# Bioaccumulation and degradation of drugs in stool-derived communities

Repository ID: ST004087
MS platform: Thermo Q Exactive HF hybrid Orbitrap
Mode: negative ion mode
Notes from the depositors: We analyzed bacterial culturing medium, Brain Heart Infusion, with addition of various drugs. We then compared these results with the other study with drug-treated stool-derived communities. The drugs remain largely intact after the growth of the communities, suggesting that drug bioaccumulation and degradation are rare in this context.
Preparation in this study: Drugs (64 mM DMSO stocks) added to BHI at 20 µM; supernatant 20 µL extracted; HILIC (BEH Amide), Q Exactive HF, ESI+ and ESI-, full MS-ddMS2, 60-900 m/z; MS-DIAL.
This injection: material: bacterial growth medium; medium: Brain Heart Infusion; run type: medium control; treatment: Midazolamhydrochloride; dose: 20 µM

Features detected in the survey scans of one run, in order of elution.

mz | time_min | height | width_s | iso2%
373.209 | 2.96 | 1.5e6 | 2 | -
179.056 | 2.96 | 1.3e6 | 4 | -
242.151 | 2.96 | 1.1e6 | 2 | -
162.040 | 2.96 | 7.3e5 | 2 | -
289.115 | 2.96 | 7.3e5 | 2 | -
325.162 | 2.96 | 6.1e5 | 1 | -
472.205 | 2.96 | 5.7e5 | 2 | -
358.210 | 2.96 | 5.3e5 | 2 | -
376.101 | 2.96 | 4.9e5 | 2 | -
250.093 | 2.96 | 4.0e5 | 3 | -
340.163 | 2.96 | 3.7e5 | 3 | -
387.152 | 2.96 | 3.4e5 | 3 | -
379.136 | 2.96 | 3.1e5 | 2 | -
331.126 | 2.96 | 3.0e5 | 2 | -
402.236 | 2.96 | 2.8e5 | 2 | -
391.147 | 2.96 | 2.6e5 | 3 | -
420.235 | 2.96 | 2.5e5 | 2 | -
276.084 | 2.96 | 2.5e5 | 4 | -
247.130 | 2.96 | 2.4e5 | 3 | -
429.247 | 2.96 | 2.1e5 | 2 | -
423.665 | 2.96 | 2.1e5 | 3 | -
108.056 | 2.96 | 2.0e5 | 2 | -
313.188 | 2.96 | 1.8e5 | 2 | -
531.279 | 2.96 | 1.8e5 | 3 | -
501.268 | 2.96 | 1.6e5 | 2 | -
349.137 | 2.96 | 1.6e5 | 2 | -
318.167 | 2.96 | 1.5e5 | 2 | -
487.252 | 2.96 | 1.4e5 | 5 | -
432.246 | 2.96 | 1.4e5 | 2 | -
405.163 | 2.96 | 1.3e5 | 2 | -
502.252 | 2.96 | 1.3e5 | 2 | -
215.067 | 2.97 | 1.3e6 | 2 | -
243.062 | 2.97 | 1.2e6 | 2 | -
116.928 | 2.97 | 1.0e6 | 6 | -
171.041 | 2.97 | 9.9e5 | 2 | -
211.083 | 2.97 | 9.8e5 | 2 | -
287.173 | 2.97 | 9.5e5 | 2 | -
388.147 | 2.97 | 9.1e5 | 2 | -
290.099 | 2.97 | 7.6e5 | 3 | -
280.104 | 2.97 | 6.5e5 | 4 | -
153.148 | 2.97 | 5.9e5 | 2 | -
406.219 | 2.97 | 5.7e5 | 3 | -
100.933 | 2.97 | 5.5e5 | 8 | -
320.110 | 2.97 | 5.2e5 | 3 | -
361.137 | 2.97 | 4.7e5 | 3 | -
505.179 | 2.97 | 4.6e5 | 2 | -
189.051 | 2.97 | 4.3e5 | 3 | -
516.280 | 2.97 | 3.9e5 | 2 | -
492.294 | 2.97 | 3.8e5 | 2 | -
367.136 | 2.97 | 3.6e5 | 2 | -
460.242 | 2.97 | 3.4e5 | 2 | -
146.095 | 2.97 | 3.0e5 | 2 | -
382.173 | 2.97 | 2.9e5 | 2 | -
305.018 | 2.97 | 2.8e5 | 2 | -
296.137 | 2.97 | 2.8e5 | 2 | -
248.089 | 2.97 | 2.5e5 | 2 | -
485.201 | 2.97 | 2.2e5 | 6 | -
326.147 | 2.97 | 2.1e5 | 2 | -
474.257 | 2.97 | 2.0e5 | 5 | -
388.220 | 2.97 | 2.0e5 | 2 | -
390.116 | 2.97 | 2.0e5 | 2 | -
367.174 | 2.97 | 1.8e5 | 2 | -
206.067 | 2.97 | 1.7e5 | 3 | -
444.174 | 2.97 | 1.6e5 | 2 | -
531.206 | 2.97 | 1.6e5 | 2 | -
814.794 | 2.97 | 1.5e5 | 3 | -
428.227 | 2.97 | 1.5e5 | 2 | -
132.923 | 2.97 | 1.4e5 | 3 | -
498.232 | 2.97 | 1.4e5 | 2 | -
394.147 | 2.97 | 1.4e5 | 2 | -
378.152 | 2.97 | 1.3e5 | 2 | -
244.141 | 2.98 | 1.6e6 | 2 | -
115.920 | 2.98 | 6.6e5 | 10 | -
460.224 | 2.98 | 6.1e5 | 2 | -
337.125 | 2.98 | 5.4e5 | 3 | -
497.102 | 2.98 | 4.4e5 | 2 | -
245.089 | 2.98 | 3.6e5 | 2 | -
395.131 | 2.98 | 2.9e5 | 3 | -
357.104 | 2.98 | 2.7e5 | 3 | -
317.183 | 2.98 | 2.3e5 | 3 | -
318.094 | 2.98 | 2.2e5 | 3 | -
479.200 | 2.98 | 1.6e5 | 3 | -
403.147 | 2.98 | 1.6e5 | 3 | -
419.143 | 2.98 | 1.5e5 | 3 | -
377.132 | 2.98 | 1.5e5 | 3 | -
445.242 | 2.98 | 1.4e5 | 2 | -
418.158 | 2.98 | 1.4e5 | 4 | -
283.105 | 2.98 | 1.5e6 | 2 | -
294.083 | 2.98 | 1.0e6 | 3 | -
491.163 | 2.98 | 9.6e5 | 3 | -
348.105 | 2.98 | 7.5e5 | 3 | -
316.115 | 2.98 | 2.8e5 | 3 | -
365.120 | 2.98 | 2.6e5 | 3 | -
306.094 | 2.98 | 1.8e5 | 2 | -
312.131 | 2.98 | 1.7e5 | 3 | -
314.056 | 2.98 | 1.5e5 | 2 | -
282.121 | 2.99 | 9.9e5 | 3 | -
229.046 | 2.99 | 4.4e5 | 2 | -
519.158 | 2.99 | 3.6e5 | 2 | -
532.238 | 2.99 | 3.2e5 | 3 | -
242.078 | 2.99 | 2.6e5 | 3 | -
245.125 | 3.00 | 8.8e5 | 2 | -
274.152 | 3.00 | 5.9e5 | 2 | -
345.178 | 3.00 | 4.1e5 | 3 | -
224.067 | 3.00 | 3.2e5 | 3 | -
462.184 | 3.00 | 3.1e5 | 3 | -
217.119 | 3.00 | 2.9e5 | 6 | -
681.178 | 3.00 | 1.9e5 | 2 | -
521.250 | 3.00 | 1.7e5 | 2 | -
520.750 | 3.00 | 1.4e5 | 2 | -
422.088 | 3.00 | 1.3e5 | 2 | -
111.008 | 3.01 | 1.5e6 | 6 | -
191.069 | 3.01 | 6.2e5 | 3 | -
317.147 | 3.01 | 5.2e5 | 2 | -
201.051 | 3.01 | 5.1e5 | 2 | -
374.132 | 3.01 | 3.5e5 | 3 | -
404.142 | 3.01 | 3.2e5 | 3 | -
304.526 | 3.01 | 2.7e5 | 2 | -
660.809 | 3.01 | 2.3e5 | 3 | -
414.284 | 3.01 | 2.0e5 | 3 | -
490.180 | 3.01 | 1.9e5 | 3 | -
336.042 | 3.01 | 1.6e5 | 2 | -
704.238 | 3.01 | 1.6e5 | 3 | -
224.023 | 3.01 | 1.3e5 | 3 | -
230.126 | 3.01 | 6.9e5 | 3 | -
302.147 | 3.01 | 6.5e5 | 2 | -
268.105 | 3.01 | 4.0e5 | 3 | -
303.167 | 3.01 | 2.7e5 | 3 | -
191.011 | 3.01 | 2.5e5 | 2 | -
161.093 | 3.01 | 2.4e5 | 3 | -
361.045 | 3.01 | 2.4e5 | 2 | -
521.739 | 3.01 | 2.3e5 | 3 | -
610.060 | 3.01 | 1.5e5 | 2 | -
335.157 | 3.02 | 7.5e5 | 3 | -
269.089 | 3.02 | 6.4e5 | 3 | -
324.529 | 3.02 | 4.6e5 | 2 | -
652.344 | 3.02 | 2.3e5 | 3 | -
359.169 | 3.02 | 1.9e5 | 3 | -
513.124 | 3.02 | 1.8e5 | 3 | -
487.211 | 3.02 | 1.7e5 | 3 | -
228.063 | 3.02 | 1.5e5 | 2 | -
386.278 | 3.02 | 1.5e5 | 4 | -
301.163 | 3.03 | 6.8e5 | 2 | -
260.137 | 3.03 | 6.1e5 | 2 | -
273.157 | 3.03 | 5.4e5 | 3 | -
203.103 | 3.03 | 3.6e5 | 3 | -
616.296 | 3.03 | 1.5e5 | 2 | -
650.067 | 3.03 | 1.3e5 | 2 | -
549.217 | 3.04 | 1.3e6 | 3 | 6
395.241 | 3.04 | 4.8e5 | 3 | -
288.132 | 3.04 | 4.4e5 | 2 | -
184.001 | 3.04 | 3.0e5 | 2 | -
589.280 | 3.04 | 2.8e5 | 3 | -
287.147 | 3.04 | 2.5e5 | 3 | -
403.183 | 3.04 | 1.4e5 | 2 | -
370.137 | 3.04 | 1.3e5 | 3 | -
402.200 | 3.04 | 8.9e5 | 2 | -
259.141 | 3.04 | 7.9e5 | 3 | 7
333.059 | 3.04 | 7.7e5 | 2 | -
191.066 | 3.04 | 6.9e5 | 5 | -
405.127 | 3.04 | 1.8e5 | 4 | -
333.178 | 3.04 | 1.6e5 | 3 | -
319.037 | 3.04 | 1.5e5 | 2 | -
354.062 | 3.04 | 1.5e5 | 2 | -
352.108 | 3.04 | 1.3e5 | 3 | -
621.201 | 3.05 | 5.6e5 | 2 | -
515.320 | 3.05 | 4.2e5 | 2 | -
361.173 | 3.05 | 3.8e5 | 3 | -
191.028 | 3.05 | 2.7e5 | 17 | -
360.189 | 3.05 | 2.4e5 | 2 | -
289.152 | 3.05 | 1.3e5 | 2 | -
307.151 | 3.06 | 1.5e6 | 4 | 3
116.071 | 3.06 | 1.2e6 | 11 | -
549.181 | 3.06 | 5.9e5 | 2 | 5
578.689 | 3.06 | 4.6e5 | 3 | -
388.184 | 3.06 | 3.3e5 | 2 | -
87.008 | 3.06 | 3.2e5 | 7 | -
389.168 | 3.06 | 2.5e5 | 2 | -
564.180 | 3.06 | 2.5e5 | 2 | -
492.159 | 3.06 | 2.4e5 | 2 | -
606.075 | 3.06 | 2.4e5 | 2 | -
338.067 | 3.06 | 2.2e5 | 2 | -
116.928 | 3.06 | 7.1e5 | 4 | -
347.157 | 3.06 | 5.7e5 | 2 | -
324.037 | 3.06 | 2.9e5 | 2 | -
375.152 | 3.06 | 2.3e5 | 2 | -
458.078 | 3.06 | 1.6e5 | 2 | -
113.936 | 3.07 | 7.7e5 | 2 | -
100.933 | 3.07 | 5.1e5 | 3 | -
344.040 | 3.07 | 3.7e5 | 2 | -
210.904 | 3.08 | 1.1e6 | 2 | -
291.794 | 3.08 | 2.1e5 | 1 | -
195.859 | 3.08 | 1.8e5 | 2 | -
304.964 | 3.08 | 1.8e5 | 2 | -
79.956 | 3.08 | 1.7e5 | 3 | -
158.978 | 3.08 | 1.1e6 | 3 | 17
196.923 | 3.08 | 1.0e6 | 2 | -
282.157 | 3.08 | 6.2e5 | 3 | -
191.070 | 3.08 | 4.8e5 | 3 | -
97.959 | 3.08 | 4.2e5 | 2 | -
